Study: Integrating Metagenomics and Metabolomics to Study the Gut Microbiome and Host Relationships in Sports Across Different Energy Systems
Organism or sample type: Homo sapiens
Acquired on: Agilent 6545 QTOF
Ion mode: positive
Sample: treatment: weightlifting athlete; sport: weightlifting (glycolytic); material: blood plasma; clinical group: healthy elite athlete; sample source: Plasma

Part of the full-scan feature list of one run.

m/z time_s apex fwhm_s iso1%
67.998 304 1.5e3 9 -
165.055 304 1.4e3 15 -
592.355 307 3.9e3 4 34
444.245 308 2.8e3 4 -
396.801 314 4.1e3 4 -
636.381 315 4.1e3 4 40
792.596 315 2.4e3 4 67
346.009 316 1.8e3 12 -
243.006 316 1.5e3 12 -
103.054 316 1.5e3 4 -
77.039 316 1.4e3 23 -
99.958 319 1.5e3 153 -
488.271 320 3.3e3 4 -
601.268 322 2.3e3 5 -
602.271 322 1.9e3 3 -
680.406 323 2.6e3 3 -
453.344 326 2.7e3 7 62
114.091 326 1.3e3 5 -
227.128 327 2.0e3 4 -
122.054 329 1.4e3 8 -
724.433 330 1.4e3 4 -
532.297 331 4.3e3 4 -
300.146 331 2.8e3 4 -
299.140 332 2.6e3 4 -
583.255 332 1.6e3 4 -
90.903 333 2.0e3 5 -
117.935 333 1.2e3 11 -
509.886 336 1.9e3 4 42
87.924 338 1.3e3 4 -
77.039 338 1.2e3 19 -
576.323 340 5.5e3 5 26
121.072 341 1.3e3 81 -
194.118 342 4.2e3 326 -
73.938 343 1.3e3 18 -
620.349 349 5.9e3 5 -
222.113 352 1.6e3 25 -
106.942 356 2.4e3 9 -
664.375 357 5.5e3 5 40
97.008 357 2.2e3 15 -
310.202 358 3.8e3 6 32
